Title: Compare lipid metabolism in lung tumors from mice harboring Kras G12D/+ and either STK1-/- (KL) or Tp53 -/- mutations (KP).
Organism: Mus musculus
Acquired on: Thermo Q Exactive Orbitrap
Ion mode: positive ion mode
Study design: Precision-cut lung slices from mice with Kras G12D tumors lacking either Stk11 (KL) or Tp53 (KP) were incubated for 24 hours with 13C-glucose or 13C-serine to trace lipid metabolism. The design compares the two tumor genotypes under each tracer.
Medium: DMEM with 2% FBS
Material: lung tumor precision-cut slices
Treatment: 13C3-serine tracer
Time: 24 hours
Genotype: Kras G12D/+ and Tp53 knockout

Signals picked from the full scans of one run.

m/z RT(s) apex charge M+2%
420.826 101 1.3e6 - -
550.607 101 6.8e5 - -
446.670 101 8.6e5 - -
360.871 101 7.4e5 - -
448.667 101 7.2e5 - -
506.626 101 7.1e5 - -
270.797 101 6.6e5 - -
396.782 102 8.3e5 - -
388.711 102 6.9e5 - -
398.779 102 5.2e5 - -
338.050 102 2.9e6 - -
305.157 102 2.3e6 - -
442.874 102 1.9e6 - -
280.865 102 9.5e5 - -
362.868 102 6.7e5 - -
304.909 102 6.5e5 - -
454.740 102 5.3e5 - -
260.027 102 5.3e5 - -
261.131 103 4.9e6 1 -
444.871 103 1.8e6 - -
418.829 103 1.0e6 - -
632.921 103 1.0e6 - -
422.823 103 7.0e5 - -
666.835 103 6.5e5 - -
560.788 103 6.2e5 - -
642.791 103 5.4e5 - -
550.918 103 1.4e6 1 -
526.874 103 1.1e6 - -
302.912 103 9.9e5 - -
278.868 103 8.5e5 - -
390.708 103 7.0e5 - -
500.832 103 7.0e5 - -
582.835 103 5.9e5 - -
299.008 104 3.4e6 - -
548.921 104 2.1e6 - -
384.915 104 2.1e6 - -
712.927 104 1.1e6 1 -
418.988 104 1.1e6 - -
608.877 104 1.0e6 - -
502.829 104 9.8e5 - -
584.832 104 7.7e5 - -
274.964 104 7.7e5 - -
468.915 104 2.2e6 - -
254.983 104 1.7e6 - -
326.956 104 1.6e6 - -
736.972 104 1.5e6 1 35
386.912 104 1.3e6 - -
500.991 104 1.1e6 - -
606.880 104 1.1e6 - -
478.785 104 6.1e5 - -
582.994 104 6.0e5 - -
446.868 104 5.8e5 - -
630.924 105 1.6e6 1 -
572.966 105 4.2e6 1 32
466.918 105 3.7e6 - -
458.848 105 7.5e5 - -
688.883 105 7.0e5 - -
436.800 105 6.6e5 - -
690.880 105 6.6e5 - -
664.838 105 5.2e5 - -
679.013 106 3.1e6 1 5
654.969 106 2.5e6 1 31
524.877 106 1.2e6 - -
598.013 106 1.2e6 1 -
714.924 106 7.2e5 - -
402.886 106 6.0e5 - -
328.954 106 5.4e5 - -
352.004 106 9.6e5 - -
460.845 106 8.4e5 - -
566.892 106 5.9e5 - -
302.011 106 5.8e5 - -
277.105 108 2.0e6 1 -
424.933 108 1.9e6 1 44
484.889 108 8.6e5 - -
400.889 108 8.4e5 - -
564.895 108 7.6e5 - -
545.018 108 7.0e5 - -
540.851 108 6.2e5 - -
284.009 108 7.1e5 - -
542.848 108 5.8e5 - -
298.024 109 1.3e6 - -
588.940 109 1.1e6 - -
482.892 109 1.1e6 - -
508.934 109 7.0e5 - -
276.902 109 1.0e6 - -
328.035 109 7.9e5 - -
314.982 109 7.3e5 - -
342.931 109 6.8e5 - -
463.015 109 6.5e5 - -
646.898 109 5.3e5 - -
421.132 110 5.9e5 - -
670.943 110 7.2e5 - -
450.001 110 5.7e5 - -
302.074 111 2.4e6 - -
506.937 111 1.9e6 1 -
321.131 111 9.7e5 - -
530.981 111 3.4e6 - -
391.121 111 2.1e6 - -
340.071 111 1.6e6 1 -
397.171 111 1.5e6 1 -
392.043 111 8.1e5 - -
355.046 111 7.7e5 - -
464.952 111 6.7e5 - -
392.105 112 1.6e6 1 -
419.152 112 1.4e6 1 -
444.098 112 1.3e6 1 -
553.168 112 1.2e6 1 -
326.056 112 2.1e6 1 -
694.987 112 7.3e5 - -
378.069 113 2.0e6 - -
377.106 113 9.3e5 - -
526.101 113 8.6e5 1 -
298.070 113 6.1e5 - -
448.143 113 1.9e6 - -
612.984 114 1.4e6 - -
433.168 114 8.8e5 1 -
284.993 114 7.8e5 - -
384.077 114 7.0e5 - -
448.978 114 5.0e6 1 8
366.975 115 3.5e6 - -
311.089 115 1.2e6 - -
464.117 115 5.4e5 - -
310.040 115 2.0e6 1 -
300.946 115 1.2e6 - -
619.197 115 7.2e5 - -
285.995 116 1.4e6 - -
474.046 116 8.0e5 - -
286.970 117 1.1e6 - -
531.002 117 1.0e6 - -
382.949 117 5.6e5 - -
283.115 118 5.7e5 - -
295.115 119 8.1e5 - -
264.014 119 5.3e5 - -
292.959 119 1.3e6 - -
299.089 122 7.9e5 - -
456.965 122 6.3e5 - -
538.968 123 6.0e5 - -
448.999 123 7.0e5 - -
613.005 123 6.3e5 - -
390.994 126 7.8e5 - -
313.104 126 6.1e5 - -
267.120 127 5.7e5 - -
357.131 131 7.6e5 - -
295.094 131 5.4e5 - -
279.120 133 5.9e5 - -
262.982 164 6.3e5 - -
297.131 168 5.3e5 1 -
334.186 231 1.0e6 1 -
266.173 238 3.1e6 1 1
282.147 239 5.6e5 1 -
336.202 257 1.3e6 1 -
375.214 262 1.3e6 1 -
317.211 262 8.7e5 1 -
335.222 262 8.6e5 1 -
318.191 263 1.4e6 1 -
734.569 274 5.7e5 1 11
464.166 275 5.4e5 1 -
399.199 280 7.1e5 1 -
436.254 282 5.3e5 - -
254.211 282 5.8e5 1 -
294.204 282 5.3e5 1 -
378.212 285 3.2e6 1 2
317.172 288 6.9e5 1 -
282.204 289 4.1e6 1 -
287.244 289 9.7e5 - -
362.217 289 2.6e6 1 -
341.232 292 7.6e5 1 -
329.174 292 6.4e5 1 -
452.249 293 2.5e6 1 -
453.368 294 7.0e5 1 -
341.157 295 7.5e5 1 -
336.201 296 7.7e5 1 -
516.208 298 2.6e6 1 8
343.188 298 2.2e6 1 -
279.193 298 6.8e5 1 -
449.149 301 8.5e5 1 -
466.175 301 7.0e5 1 -
387.180 303 1.1e6 1 -
383.167 304 1.6e6 1 -
586.416 309 5.6e5 1 -
281.172 312 6.6e5 1 -
331.002 312 5.9e5 1 -
674.505 312 6.3e5 1 -
263.201 313 1.0e6 1 -
269.175 313 7.5e5 1 -
327.008 314 1.9e6 1 95
313.237 314 1.7e6 1 -
644.458 318 7.5e5 1 -
295.227 322 5.9e5 - -
337.104 323 7.2e5 1 -
732.547 323 5.4e5 1 -
285.242 324 8.7e5 1 -
271.227 325 8.3e5 - -
433.331 328 7.7e5 1 -
383.279 329 5.6e5 1 -
702.500 330 8.2e5 - -
464.337 332 5.9e5 1 -
325.201 333 5.7e5 1 -
344.280 335 8.3e5 1 -
734.525 335 7.1e5 1 11
319.224 336 5.7e5 1 -
387.192 337 1.9e6 1 -
381.251 337 1.5e6 1 5
690.499 337 1.3e6 1 8
402.343 337 1.8e6 1 -
279.231 338 2.2e6 1 -
289.179 338 9.3e5 1 -
646.473 339 1.8e6 1 8
376.305 339 7.1e5 1 -
357.310 339 5.8e5 1 -
685.583 339 2.1e6 1 9
270.315 340 2.3e6 - -
311.126 340 1.9e6 1 5
297.242 340 1.5e6 1 -
441.368 340 5.3e5 1 -
332.279 340 2.1e6 1 -
602.446 340 1.9e6 1 8
337.235 341 7.2e5 1 -
594.160 342 7.8e5 1 8
271.274 342 2.4e6 1 -
712.402 342 5.5e5 1 -
558.420 343 2.0e6 1 6
309.206 343 5.2e5 1 -
293.208 344 3.5e6 1 10
253.216 344 3.1e6 1 -
288.253 344 2.0e6 1 -
294.206 344 1.9e6 1 -
371.326 344 7.2e5 1 -
673.319 345 1.2e6 1 7
388.305 345 7.9e5 1 -
514.394 345 2.0e6 1 4
303.231 347 1.4e6 1 -
470.368 348 1.9e6 1 4
687.334 348 8.3e5 1 10
327.078 349 1.5e6 1 -
413.289 349 1.0e6 1 -
585.303 349 9.0e5 1 -
542.308 351 2.0e6 1 3
426.342 351 1.7e6 1 6
279.195 351 7.2e5 - -
355.152 351 1.9e6 1 -
328.215 351 1.7e6 1 6
323.266 351 1.6e6 1 -
610.371 352 7.9e5 1 9
528.410 352 7.5e5 1 8
599.318 353 9.0e5 1 7
427.305 353 1.1e6 1 -
291.195 354 3.0e6 1 -
382.316 354 1.3e6 1 -
370.295 354 7.4e5 1 -
748.541 354 6.8e5 1 -
616.176 354 5.8e5 1 -
304.299 354 4.6e6 1 3
644.494 354 1.1e6 1 8
724.450 354 8.1e5 1 -
331.187 354 6.9e5 1 -
430.888 354 6.0e5 1 70
600.467 355 2.3e6 1 6
680.424 355 1.1e6 1 7
355.284 356 1.5e6 1 -
704.514 356 1.4e6 1 10
292.284 356 4.5e6 1 -
556.441 356 3.8e6 1 5
377.196 356 3.5e6 1 4
372.241 356 2.1e6 1 5
297.240 356 2.0e6 1 -
636.398 356 1.5e6 1 -
286.293 356 1.4e6 - -
399.178 356 1.4e6 1 -
484.384 356 9.3e5 1 -
592.372 357 1.9e6 1 5
517.370 357 6.4e5 1 -
548.346 357 3.0e6 1 6
473.344 357 1.4e6 1 -
338.290 357 6.2e5 1 -
660.489 358 2.6e6 1 10
429.318 358 2.3e6 1 -
399.241 358 1.6e6 1 -
407.336 358 1.4e6 1 -
443.204 358 1.3e6 1 -
385.292 358 1.3e6 1 -
341.266 358 1.2e6 1 -
321.263 358 1.2e6 1 14
480.271 358 9.8e5 1 -
465.249 358 3.3e6 1 5
443.267 358 7.9e5 1 -
542.308 359 3.2e6 1 5
440.358 359 9.4e5 1 -
524.297 359 8.4e5 1 -
487.231 359 5.7e5 1 -
509.335 360 1.9e6 1 5
299.258 360 1.2e6 - -
341.305 360 8.7e5 - -
616.463 360 3.9e6 1 6
343.154 360 1.1e6 1 -
365.136 360 7.4e5 1 -
437.373 361 1.7e6 1 4
277.237 361 1.7e6 1 -
274.274 362 3.8e6 1 -
269.247 362 1.7e6 1 -
396.332 362 8.0e5 1 -
572.436 363 4.6e6 1 5
288.253 363 2.0e6 1 -
335.165 363 1.1e6 1 -
357.147 363 8.5e5 1 -
638.402 364 5.4e6 1 8
297.242 364 6.5e5 1 -
466.292 364 5.4e5 1 -
660.384 365 7.9e5 1 11
528.410 366 4.2e6 1 5
307.263 367 8.3e5 1 -
299.269 367 5.8e5 1 -
546.308 369 3.0e6 1 5
484.384 369 4.0e6 1 6
564.319 369 1.3e6 1 4
586.301 369 9.8e5 1 -
596.356 370 1.5e6 1 5
321.240 370 6.4e5 - -
291.253 370 7.6e5 1 -
610.371 371 1.2e6 1 8
511.280 371 6.6e5 1 -
489.298 372 3.5e6 1 4
355.224 372 1.8e6 1 -
417.336 372 1.1e6 1 -
440.358 373 3.7e6 1 3
421.232 373 1.8e6 1 -
299.161 373 8.8e5 1 -
483.368 373 2.8e6 1 5
289.154 373 1.9e6 1 -
672.408 373 1.2e6 1 10
533.336 373 9.6e5 1 -
655.381 374 4.9e6 1 7
677.363 374 2.1e6 1 8
361.222 374 5.2e6 1 1
259.154 374 1.2e6 1 -
383.204 374 1.2e6 1 -
666.397 374 1.1e6 1 -
335.125 374 8.7e5 1 -
378.248 374 5.3e5 1 -
313.143 375 2.3e6 1 -
579.292 376 1.6e6 1 6
597.303 376 1.0e6 1 -
624.386 376 1.0e6 1 -
337.273 376 7.5e5 1 -
603.292 376 3.1e6 1 6
458.292 376 2.4e6 1 -
476.303 376 2.1e6 1 -
627.292 376 1.2e6 1 -
304.289 376 1.1e6 1 -
498.285 376 1.1e6 1 -
643.285 376 1.0e6 1 -
440.282 376 1.0e6 1 -
385.273 376 6.5e5 1 -
645.303 376 6.2e5 1 -
361.273 377 1.8e6 1 -
621.303 377 1.7e6 1 6
530.287 377 1.0e6 1 -
664.418 377 7.6e5 1 -
552.269 377 6.6e5 - -
298.346 377 5.8e6 1 2
396.332 377 2.7e6 1 -
740.434 377 7.4e5 1 11
592.324 377 7.0e5 1 -
339.157 377 6.8e5 1 -
492.308 377 6.7e5 1 -
330.263 377 6.6e5 1 -
379.305 377 6.4e5 1 -
718.530 377 5.8e5 1 -
387.321 377 5.6e5 1 -
568.324 378 1.3e6 - -
474.309 378 6.2e5 1 -
305.247 378 5.4e5 1 -
301.141 378 3.0e6 1 -
332.279 378 1.0e6 1 -
281.247 378 7.9e5 1 -
273.185 379 3.5e6 1 -
652.381 379 9.9e5 - -
490.290 379 7.3e5 1 -
674.504 379 9.8e5 1 8
546.282 379 6.8e5 1 -
339.289 380 1.5e6 1 -
680.412 380 9.3e5 1 -
618.337 380 2.3e6 1 6
660.384 381 1.2e6 1 7
335.279 381 1.8e6 1 -
352.305 381 1.3e6 1 -
722.459 381 1.1e6 1 11
349.180 381 8.2e5 1 -
509.287 382 5.2e5 1 -
630.478 383 1.9e6 1 9
741.645 383 1.2e6 1 13
539.276 383 7.5e5 1 -
557.287 383 6.5e5 1 -
632.353 383 4.3e6 1 -
430.375 383 1.5e6 1 -
409.282 383 5.7e5 1 -
530.287 384 1.8e6 1 5
715.366 384 1.4e6 1 10
512.277 384 1.2e6 1 -
455.336 384 7.6e5 1 -
